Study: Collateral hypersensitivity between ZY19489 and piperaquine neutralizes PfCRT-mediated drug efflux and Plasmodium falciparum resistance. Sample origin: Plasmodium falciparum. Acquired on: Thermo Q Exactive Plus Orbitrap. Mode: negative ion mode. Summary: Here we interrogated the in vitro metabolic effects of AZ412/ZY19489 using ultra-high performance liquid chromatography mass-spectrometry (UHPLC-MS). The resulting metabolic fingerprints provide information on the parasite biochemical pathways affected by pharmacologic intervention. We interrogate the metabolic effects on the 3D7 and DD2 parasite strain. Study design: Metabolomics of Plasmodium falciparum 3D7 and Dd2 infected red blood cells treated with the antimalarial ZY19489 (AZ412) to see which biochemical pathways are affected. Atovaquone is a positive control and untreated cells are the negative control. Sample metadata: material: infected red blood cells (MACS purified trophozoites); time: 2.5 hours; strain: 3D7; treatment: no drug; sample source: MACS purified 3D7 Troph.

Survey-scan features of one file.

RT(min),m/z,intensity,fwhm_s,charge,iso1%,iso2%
0.12,141.017,9.7e5,7,-,-,-
0.19,87.045,2.7e6,3,-,-,-
0.19,141.092,7.6e5,7,-,-,-
0.22,141.017,1.0e6,7,-,-,-
0.22,134.048,8.0e5,7,-,-,-
0.25,141.092,7.9e5,7,-,-,-
0.37,87.045,2.9e6,10,-,-,-
0.39,87.045,2.7e6,4,-,-,-
0.39,159.103,1.2e6,13,-,-,-
0.42,157.124,1.6e6,6,-,-,-
0.45,157.124,1.8e6,82,-,-,-
0.56,141.017,1.2e6,32,-,-,-
0.61,141.092,8.5e5,53,-,-,-
0.61,157.087,6.0e5,70,-,-,-
0.62,87.045,3.0e6,14,-,-,-
0.63,159.103,1.3e6,45,-,-,-
0.82,87.045,2.7e6,5,-,-,-
0.93,141.017,1.7e7,4,-,-,-
1.05,87.045,2.6e6,2,-,-,-
1.08,141.017,2.8e7,5,-,-,-
1.11,87.045,3.1e6,7,-,-,-
1.17,141.017,3.5e7,7,1,0,1
1.18,223.020,8.1e6,18,1,6,-
1.18,305.024,7.6e6,12,1,8,1
1.18,387.027,4.6e6,11,1,11,2
1.18,469.030,2.5e6,9,1,11,2
1.18,551.034,1.6e6,9,1,16,3
1.18,142.020,1.5e6,19,-,-,-
1.18,320.998,1.5e6,12,1,8,6
1.18,156.991,1.3e6,21,-,-,-
1.18,633.037,9.6e5,8,1,18,4
1.18,567.008,9.2e5,9,1,16,7
1.18,156.103,9.2e5,72,-,-,-
1.18,715.041,6.1e5,7,1,21,6
1.19,87.045,3.4e6,11,-,-,-
1.19,403.001,1.4e6,11,-,-,-
1.19,121.030,1.0e6,141,-,-,-
1.19,485.004,1.0e6,10,-,-,-
1.19,649.011,6.5e5,8,1,20,6
1.29,145.062,1.1e6,2,-,-,-
1.31,131.046,8.2e5,5,1,5,-
1.33,319.095,7.2e5,6,1,10,5
1.34,383.162,6.9e5,5,1,14,5
1.34,497.173,6.4e5,6,1,15,9
1.36,237.092,3.4e7,4,1,9,4
1.38,475.191,4.2e6,8,1,15,8
1.38,418.160,9.2e5,8,1,12,-
1.40,87.045,2.8e6,11,-,-,-
1.41,417.156,6.2e6,8,-,-,-
1.41,179.057,3.4e6,8,1,7,-
1.41,419.172,2.2e6,7,1,13,4
1.41,239.078,1.9e6,8,1,9,2
1.41,181.072,1.6e6,8,1,8,1
1.49,420.159,5.6e5,7,1,12,5
1.50,114.056,5.7e5,9,1,7,-
1.53,87.045,3.0e6,2,-,-,-
1.53,168.043,7.5e5,10,-,-,-
1.54,242.080,3.1e6,10,1,8,1
1.55,140.012,1.8e6,8,-,-,-
1.58,141.017,1.4e6,36,-,-,-
1.58,156.103,8.1e5,17,-,-,-
1.59,87.045,2.7e6,5,-,-,-
1.70,116.072,1.4e6,3,-,-,-
1.73,116.072,1.5e6,4,1,6,-
1.81,87.045,2.7e6,12,-,-,-
1.83,157.124,1.6e6,71,-,-,-
1.88,87.045,2.6e6,4,-,-,-
2.09,87.045,2.3e6,5,-,-,-
2.15,148.044,7.3e5,7,1,16,5
2.26,87.045,2.6e6,4,-,-,-
2.30,87.045,2.3e6,3,-,-,-
2.32,141.092,7.1e5,350,-,-,-
2.49,141.017,9.6e5,70,-,-,-
2.51,87.045,2.2e6,2,-,-,-
2.69,87.045,2.5e6,12,-,-,-
2.69,130.088,1.9e6,5,1,10,-
2.71,130.088,1.5e6,4,-,-,-
2.79,87.045,2.3e6,3,-,-,-
2.84,87.045,2.2e6,4,-,-,-
2.89,87.045,2.4e6,6,-,-,-
2.89,130.088,1.7e6,4,1,10,-
2.92,130.088,1.9e6,5,1,9,1
3.04,180.067,1.2e6,8,1,9,-
3.14,87.045,2.2e6,2,-,-,-
3.21,135.032,1.4e6,4,1,6,-
3.22,157.124,1.6e6,16,-,-,-
3.26,87.045,2.3e6,9,-,-,-
3.31,87.045,1.8e6,3,-,-,-
3.39,226.145,8.8e5,384,-,-,-
3.40,157.124,1.8e6,33,-,-,-
3.40,159.103,1.2e6,367,-,-,-
3.40,157.087,6.1e5,351,-,-,-
3.44,87.045,2.3e6,9,-,-,-
3.47,87.045,2.2e6,4,-,-,-
3.50,146.046,4.4e6,2,-,-,-
3.52,87.045,1.9e6,2,-,-,-
3.54,87.045,2.4e6,10,-,-,-
3.55,146.046,1.5e7,3,-,-,-
3.63,146.046,2.6e7,9,1,6,-
3.64,315.082,7.0e5,11,-,-,-
3.87,87.045,2.4e6,14,-,-,-
3.96,157.124,1.5e6,12,-,-,-
3.98,87.045,1.8e6,3,-,-,-
4.03,132.031,8.2e5,3,-,-,-
4.09,132.031,2.8e6,2,-,-,-
4.11,157.124,1.6e6,22,-,-,-
4.17,132.031,4.1e6,10,1,5,1
4.17,137.041,8.3e5,11,-,-,-
4.28,87.045,2.0e6,2,-,-,-
4.36,87.045,2.3e6,5,-,-,-
4.48,87.045,1.9e6,4,-,-,-
4.49,157.124,1.5e6,8,-,-,-
4.66,157.124,1.5e6,14,-,-,-
4.84,87.045,2.1e6,5,-,-,-
4.87,157.124,1.5e6,7,-,-,-
4.89,141.017,8.5e5,92,-,-,-
4.95,87.045,2.0e6,4,-,-,-
5.03,157.124,1.6e6,9,-,-,-
5.08,157.124,1.5e6,4,-,-,-
5.18,157.124,1.6e6,8,-,-,-
5.34,157.124,1.5e6,7,-,-,-
5.60,157.124,1.6e6,18,-,-,-
5.76,195.051,8.8e5,7,1,6,2
6.13,87.045,1.7e6,2,-,-,-
6.20,87.045,1.8e6,8,-,-,-
6.24,87.045,1.5e6,3,-,-,-
6.28,87.045,1.1e6,3,-,-,-
6.38,87.045,1.1e6,5,-,-,-
6.50,87.045,1.5e6,3,-,-,-
6.50,164.072,1.0e6,3,-,-,-
6.53,157.124,1.3e6,5,-,-,-
6.55,164.072,1.9e6,6,1,10,-
6.57,157.124,1.3e6,4,-,-,-
6.60,141.017,1.0e6,11,-,-,-
6.62,157.124,1.3e6,11,-,-,-
6.73,87.045,1.6e6,13,-,-,-
6.79,141.017,1.3e6,3,-,-,-
6.90,141.017,1.3e6,13,-,-,-
7.00,445.054,1.3e6,8,1,12,2
7.01,87.045,1.2e6,3,-,-,-
7.11,87.045,1.1e6,7,-,-,-
7.13,141.017,1.5e6,3,-,-,-
7.16,141.017,1.6e6,6,1,5,-
7.16,217.003,7.2e5,43,1,6,-
7.20,96.970,3.4e6,2,-,-,-
7.22,96.970,1.0e7,2,-,-,-
7.26,96.970,2.0e7,3,-,-,-
7.26,196.895,7.8e5,15,-,-,-
7.27,96.970,2.7e7,2,-,-,-
7.28,116.929,7.0e5,72,-,-,-
7.29,96.970,4.0e7,2,-,-,-
7.29,140.977,9.8e5,17,-,-,-
7.31,194.947,4.5e7,10,1,0,2
7.31,176.936,1.0e7,10,1,0,1
7.31,390.902,7.4e6,9,-,-,-
7.31,488.879,2.3e6,9,1,1,4
7.31,586.856,1.1e6,8,-,-,-
7.31,116.929,8.2e5,6,-,-,-
7.32,292.924,2.5e7,9,1,0,2
7.34,196.951,6.5e5,6,-,-,-
7.35,96.970,4.5e7,5,-,-,-
7.37,87.045,1.4e6,9,-,-,-
7.45,96.970,1.2e7,6,-,-,-
7.51,259.023,3.0e6,4,1,6,2
7.51,357.000,1.2e6,4,1,6,3
7.56,87.045,1.7e6,10,-,-,-
7.56,141.017,1.4e6,7,-,-,-
7.62,141.017,2.1e6,6,1,5,1
7.62,89.024,8.9e5,9,1,3,-
7.66,87.045,1.4e6,5,-,-,-
7.69,134.895,8.8e5,10,-,-,-
7.69,132.947,6.6e5,11,-,-,-
7.70,197.808,1.1e6,16,1,3,48
7.70,195.811,8.8e5,6,1,2,-
7.72,96.970,9.7e5,20,-,-,-
7.72,146.046,6.3e5,5,1,5,-
7.73,289.034,1.3e6,7,1,8,2
7.77,87.045,1.2e6,2,-,-,-
7.80,200.098,1.9e6,13,1,9,68
7.81,256.161,1.3e6,9,1,13,67
7.87,89.024,3.1e6,2,-,-,-
7.89,195.811,8.5e5,9,-,-,-
7.90,89.024,1.2e7,2,1,4,-
7.90,87.045,1.4e6,4,-,-,-
7.92,187.042,1.1e6,4,1,5,-
7.93,135.027,1.0e6,5,1,4,92
7.93,115.021,8.0e5,5,1,4,-
7.94,87.045,1.5e6,2,-,-,-
7.96,89.024,1.3e7,4,-,-,-
7.96,171.007,2.5e6,4,1,3,1
7.96,141.017,1.5e6,5,-,-,-
7.97,199.038,6.2e5,6,1,5,3
8.01,87.045,1.8e6,6,-,-,-
8.01,128.036,1.4e6,6,1,7,-
8.04,87.045,1.6e6,4,-,-,-
8.06,141.017,2.2e6,2,-,-,-
8.06,87.045,1.6e6,2,-,-,-
8.15,87.045,1.8e6,6,-,-,-
8.21,87.045,1.9e6,9,-,-,-
8.32,121.030,1.0e6,99,-,-,-
